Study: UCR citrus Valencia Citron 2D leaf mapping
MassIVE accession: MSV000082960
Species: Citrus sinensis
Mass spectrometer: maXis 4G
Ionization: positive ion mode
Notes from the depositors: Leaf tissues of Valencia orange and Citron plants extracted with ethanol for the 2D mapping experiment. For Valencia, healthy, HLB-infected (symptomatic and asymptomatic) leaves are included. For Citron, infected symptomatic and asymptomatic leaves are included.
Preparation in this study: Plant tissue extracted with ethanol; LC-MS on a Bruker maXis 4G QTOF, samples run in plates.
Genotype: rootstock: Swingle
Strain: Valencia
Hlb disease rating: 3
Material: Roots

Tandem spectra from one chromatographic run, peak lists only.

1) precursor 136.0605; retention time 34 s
strong (>30%): 136.060
medium (5-30%): 89.058 122.037

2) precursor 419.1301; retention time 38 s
strong (>30%): 85.027 145.048 286.083 409.100
medium (5-30%): 91.037 97.029 115.044 124.991 127.036 143.003 161.010 163.052 185.016 203.021 204.026 221.033 234.061 245.035 260.064 263.041 281.050 306.052 321.021 323.066 325.070 341.076 365.068 376.393 409.061 410.113
weak (<5%): 152.106 168.031 233.032 234.929 356.764 366.982

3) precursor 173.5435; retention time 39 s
strong (>30%): 162.037 171.039
medium (5-30%): 84.959 85.031 87.044 110.013 115.077 128.018 132.007 139.022 140.019 148.035 150.010 154.088 161.043 162.128 170.992
weak (<5%): 124.989 140.979 143.049 151.026

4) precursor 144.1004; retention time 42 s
strong (>30%): 144.101
medium (5-30%): 84.957 97.030 102.970 124.026 125.984
weak (<5%): 113.962 133.979 134.010 138.991

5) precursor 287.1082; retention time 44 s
strong (>30%): 287.107
medium (5-30%): 90.974 102.966 113.079 115.088 119.060 127.028 135.120 142.026 145.051 150.973 167.143 168.926 172.975 180.907 191.024 196.069 198.852 201.116 225.135 226.017 229.081 230.886 234.943 237.059 243.103 244.940 245.056 245.096 249.028 258.083 262.921 263.112 264.917 269.120 276.035

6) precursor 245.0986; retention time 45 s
strong (>30%): 245.099
medium (5-30%): 131.048 189.052 215.056 229.087
weak (<5%): 86.083 89.042 121.027 130.940 133.062 141.069 147.069 157.938 162.057 167.068 171.115 175.037 176.040 177.044 183.060 183.079 184.049 187.037 190.055 197.944 198.958 201.005 202.971 204.929 204.979 208.142 213.994 214.052 223.049 229.019 231.018

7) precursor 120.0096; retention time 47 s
strong (>30%): 120.009
medium (5-30%): 97.016 97.986

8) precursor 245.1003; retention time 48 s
strong (>30%): 113.031 115.052 118.088 131.048 140.073 159.038 160.001 166.088 167.086 171.080 177.054 189.066 209.039 218.049 219.018 219.863 227.943 229.080 232.922 234.944
medium (5-30%): 120.079 134.058 185.079 188.066 203.092 213.055 224.061 227.065

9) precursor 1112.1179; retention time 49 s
strong (>30%): 160.074 191.117
medium (5-30%): 148.076 192.118
weak (<5%): 161.078 193.127

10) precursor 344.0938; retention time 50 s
strong (>30%): 138.052 344.094
medium (5-30%): 86.120 182.039 199.143
weak (<5%): 116.046 125.057 125.129 140.064 149.059 154.990 171.146 176.070 183.041 185.034 194.965 196.974 198.145 224.055 230.945 231.061 239.014 240.016 240.071 243.175 247.120 247.991 264.110 301.083 302.080 311.991 318.977 323.035 327.881 342.097 342.162

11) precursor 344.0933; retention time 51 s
strong (>30%): 138.052 344.094
medium (5-30%): 182.042
weak (<5%): 116.068 119.067 125.055 127.036 139.104 152.044 154.044 160.073 163.048 164.078 183.044 194.959 200.148 210.048 218.209 223.931 225.895 232.046 245.093 246.907 247.126 264.090 269.921 289.063 296.931 300.028 301.088 302.141 325.039 327.102 327.165 336.953 342.073

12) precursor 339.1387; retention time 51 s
strong (>30%): 116.068 160.059 337.105
medium (5-30%): 97.026 114.054 133.020 142.053 161.061 161.086 179.127 238.071 241.030 248.002 252.890 294.901 298.084 318.012 318.062 320.012 323.110 334.087 337.049
weak (<5%): 85.030 135.044 157.065 174.030 177.132 202.025 233.069 251.106 269.225 279.237 298.052 313.926 336.914 337.170

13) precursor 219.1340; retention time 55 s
strong (>30%): 219.131
medium (5-30%): 84.958 95.083 105.035 121.030 132.103 145.011 160.078 162.026 170.063 171.985 173.123 184.936 185.049 195.049 201.081 215.027
weak (<5%): 110.973 125.984 159.064 194.931 214.918

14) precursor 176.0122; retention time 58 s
strong (>30%): 106.993 120.086 124.074 128.983 129.018 130.965 134.937 148.974 156.943 158.001 158.966 164.978 172.043
medium (5-30%): 125.003 145.027 168.966

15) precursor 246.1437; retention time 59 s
strong (>30%): 131.048 187.041 189.048 212.099 229.116 231.006
medium (5-30%): 122.024 124.065 129.099 132.053 141.105 141.970 151.034 155.116 156.042 158.996 166.081 170.097 174.976 176.108 182.074 183.094 185.044 187.103 187.970 190.053 191.056 193.044 196.881 199.094 201.115 213.036 217.021 222.036 228.137 239.947

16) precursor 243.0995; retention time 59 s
strong (>30%): 189.054 232.052 243.096
medium (5-30%): 86.096 102.954 117.060 124.082 127.049 145.059 151.037 159.040 161.056 166.089 173.066 176.079 179.010 179.061 184.985 187.037 193.041 195.066 200.144 201.055 203.070 207.067 210.064 211.048 212.059 213.038 213.092 217.983 224.063 228.067 229.083 229.110 231.059

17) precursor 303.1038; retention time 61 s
strong (>30%): 259.100 303.101
medium (5-30%): 243.040 281.919 301.124
weak (<5%): 113.059 127.026 127.043 130.096 131.050 148.984 157.132 170.069 184.072 187.102 190.969 197.064 200.078 201.983 208.933 217.047 227.854 228.069 229.046 233.060 238.124 239.005 239.036 245.892 251.034 260.105 263.909 268.006 288.135 288.911 301.053

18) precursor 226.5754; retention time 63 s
strong (>30%): 175.036 184.967 187.038 213.052 215.066
medium (5-30%): 85.026 127.039 140.956 147.043 147.922 149.059 155.032 156.973 165.088 166.980 167.083 170.993 173.099 174.954 176.930 176.986 181.941 183.103 185.972 186.998 188.033 201.087 204.972 206.060 207.986 208.053 211.072 215.246 216.070 217.048 219.010

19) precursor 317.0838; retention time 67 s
strong (>30%): 137.024 149.059 155.034 315.103 317.084
medium (5-30%): 77.038 127.004 127.034 156.037 156.061 157.048 173.037 188.046 200.089 219.945 227.097 245.085 265.840 273.022 302.108 310.211
weak (<5%): 127.058 167.011 169.063 173.999 186.115 205.042 212.878 260.084 268.949 273.895 280.898

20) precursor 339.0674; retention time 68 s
strong (>30%): 337.102 339.069
medium (5-30%): 85.027 86.030 105.018 107.083 109.016 127.035 145.056 160.992 174.092 177.029 185.014 234.987 235.108 245.104 257.040 259.045 267.017 268.043 293.073 295.072 307.121 313.930 321.049 323.043 325.110 336.983 337.203
weak (<5%): 97.026 164.989 165.941 210.028 237.028 249.051 303.083

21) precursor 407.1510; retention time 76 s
strong (>30%): 407.149
medium (5-30%): 204.067 278.993 405.170
weak (<5%): 105.024 139.029 145.051 146.935 156.975 161.012 162.053 171.107 178.962 182.067 186.044 191.056 201.006 211.094 225.067 235.199 235.995 236.040 251.011 262.028 263.972 276.109 284.047 285.988 301.035 303.100 311.052 321.091 339.085 385.116 396.048 405.283

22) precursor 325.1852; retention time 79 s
strong (>30%): 325.185
medium (5-30%): 86.097 97.044 97.099 109.029 115.055 131.130 145.024 147.044 152.043 155.075 157.109 162.058 170.992 177.064 201.040 212.128 219.008 225.090 234.043 239.068 241.061 243.032 246.984 257.978 259.065 259.112 260.065 260.094 260.300 263.090 281.057 291.983 304.075 307.180 313.062

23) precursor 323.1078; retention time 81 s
strong (>30%): 323.109
medium (5-30%): 163.095 281.079
weak (<5%): 133.064 141.076 143.066 146.035 161.056 177.052 205.023 208.884 213.041 213.983 223.026 224.083 227.016 231.085 233.018 233.137 247.023 261.024 267.703 271.062 281.033 282.077 283.094 291.962 294.936 299.022 299.091 304.016 304.091 314.092 318.084 321.110 321.151

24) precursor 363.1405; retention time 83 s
strong (>30%): 304.088 361.109
medium (5-30%): 135.118 151.034 183.103 188.789 201.093 219.080 260.097 264.074 278.112 317.116 363.140
weak (<5%): 85.030 86.034 87.043 87.099 126.995 127.032 130.040 141.020 157.121 165.049 175.085 177.060 192.022 219.010 225.003 231.048 261.054 296.051 302.983 305.025 327.024 333.116 346.156

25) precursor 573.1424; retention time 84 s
strong (>30%): 529.151 573.139
medium (5-30%): 121.068 127.036 145.046 147.065 177.061 210.037 213.058 220.014 226.111 227.106 274.086 279.107 291.089 303.073 305.193 322.213 325.084 337.059 360.070 397.177 412.148 414.079 420.120 427.145 476.204 487.160 488.151 497.117 503.106 530.156 532.179 548.091 553.071 554.175

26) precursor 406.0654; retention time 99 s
strong (>30%): 177.053
medium (5-30%): 145.028 178.059 233.027
weak (<5%): 117.032 127.044 146.032 177.116 199.036 250.070 268.083 287.048

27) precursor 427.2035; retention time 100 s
strong (>30%): 177.054 265.140 427.205
medium (5-30%): 103.041 121.062 127.033 145.026 145.049 163.057 178.060 189.085 194.086 195.108 203.106 246.114 249.132 266.157 343.169 390.792 391.181 409.201 425.104
weak (<5%): 91.052 114.067 161.058 167.115 220.152 228.161 231.106 243.030 248.128 277.044 307.100 341.028 355.071 374.186

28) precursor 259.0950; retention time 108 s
strong (>30%): 259.095
medium (5-30%): 189.053 202.026 203.070 217.050 227.068 229.049
weak (<5%): 98.959 125.972 129.068 142.077 157.068 161.058 171.045 173.010 173.059 175.037 184.053 193.005 195.047 198.923 200.042 200.084 202.085 217.012 217.080 229.847 234.938 234.975 238.075 239.021 241.088 243.060 244.074 246.044 252.117

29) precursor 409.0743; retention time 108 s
strong (>30%): 177.055 199.034 246.111 409.077
medium (5-30%): 115.061 127.035 133.100 145.023 146.036 152.086 167.074 185.055 185.087 187.077 203.052 217.024 231.046 233.026 235.068 254.996 262.130 271.047 277.121 287.059 305.103 320.033 323.101 326.994 342.046 342.374 361.146 361.189 365.060 365.118 367.124 407.135

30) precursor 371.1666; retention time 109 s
strong (>30%): 371.166
medium (5-30%): 97.025 145.034 146.030 147.043 172.143 177.053 205.025 207.061 220.063 327.165 369.164
weak (<5%): 85.045 89.037 103.078 134.060 149.060 154.129 174.953 187.107 193.063 195.073 208.068 217.147 219.025 257.278 259.094 271.055 288.076 301.062 317.130 328.150 340.084 342.134 355.064 361.150

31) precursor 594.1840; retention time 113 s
strong (>30%): 207.064
medium (5-30%): 175.038 208.068 369.119 594.188
weak (<5%): 119.047 147.042 176.043 177.050 351.103 352.108 370.122 591.207

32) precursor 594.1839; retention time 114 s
strong (>30%): 207.064
medium (5-30%): 175.037 177.053 208.066 337.108 351.106 369.117 370.116 591.259 594.190
weak (<5%): 119.048 131.008 132.025 176.043 181.053 207.027 207.175 209.069 217.158 233.003 235.107 267.096 285.102 311.056 352.111 369.070 371.129 389.131 395.081 400.964 406.992 426.133 472.912 484.227 566.544 592.234

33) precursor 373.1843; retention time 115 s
strong (>30%): 373.184
medium (5-30%): 177.055 371.170
weak (<5%): 84.041 99.976 101.109 117.032 127.022 145.029 153.054 161.022 180.085 188.081 194.003 195.069 196.067 201.168 201.992 209.098 212.091 215.084 219.070 226.161 226.198 276.883 297.093 312.925 325.056 327.121 327.157 328.019 330.116 339.253 348.143 355.150 359.373

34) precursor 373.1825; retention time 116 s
strong (>30%): 371.162 373.181
medium (5-30%): 117.034 145.023 177.053 178.064 207.061 248.127
weak (<5%): 91.052 195.070 196.056 209.146 211.160 213.028 214.036 237.031 241.050 256.077 262.034 263.151 268.083 269.062 292.089 311.121 319.132 327.151 330.057 331.139 346.883 354.155 360.116 364.126 368.974 371.033 371.205 371.332

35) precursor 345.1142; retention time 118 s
strong (>30%): 181.048 219.014 345.110
medium (5-30%): 95.056 108.078 131.083 137.056 138.075 140.049 145.102 146.053 147.103 159.009 163.036 163.075 165.126 167.072 173.083 181.119 182.048 200.030 200.070 201.012 201.074 206.094 217.045 219.077 225.008 232.031 237.027 247.114 277.065 296.973 323.057 326.060 327.137

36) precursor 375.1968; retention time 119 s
strong (>30%): 375.197
medium (5-30%): 137.095 175.038 373.182
weak (<5%): 77.038 99.040 109.102 110.032 127.036 145.048 149.058 151.040 155.141 165.038 165.127 172.089 177.051 179.101 191.024 195.016 196.063 201.003 210.086 213.089 231.173 233.070 234.750 249.013 263.025 275.044 305.090 351.055 355.072 356.800 357.136 373.110

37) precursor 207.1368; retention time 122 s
strong (>30%): 207.134
medium (5-30%): 98.970 110.006 113.059 119.055 119.087 124.958 125.974 134.993 145.028 145.067 146.074 147.040 147.119 149.095 152.074 153.013 158.047 159.083 160.120 161.133 163.112 166.954 167.009 167.028 168.998 171.020 173.002 174.984 175.040 179.146 180.027 184.964 185.071 189.118 189.136

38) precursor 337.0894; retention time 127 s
strong (>30%): 207.065 294.065 303.073 337.088
medium (5-30%): 85.030 119.054 136.995 147.042 149.057 157.051 175.036 185.042 186.027 207.037 219.013 231.011 237.032 241.079 259.046 266.022 272.055 279.036 285.066 291.030 294.025 297.115 304.070 309.114 312.077 326.341
weak (<5%): 200.999 203.047 222.043 225.007 255.007 297.051

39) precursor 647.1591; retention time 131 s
strong (>30%): 647.156
medium (5-30%): 120.081 121.068 137.058 206.078 355.082 367.085 472.226 494.125 509.112 521.105 525.135 525.629 528.127 535.120 542.086 611.142 612.110 612.143 625.171 629.140 630.151 644.149 644.649
weak (<5%): 148.065 201.055 274.070 300.000 380.336 455.107 501.017 578.152 607.163 612.312 626.169 627.170

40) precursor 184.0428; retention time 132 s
strong (>30%): 120.081 159.969
medium (5-30%): 91.052 92.056 97.967 113.965 115.959 118.060 121.021 124.954 131.972 137.984 141.959 144.078 147.115 150.010 151.183 158.027 176.031 177.982
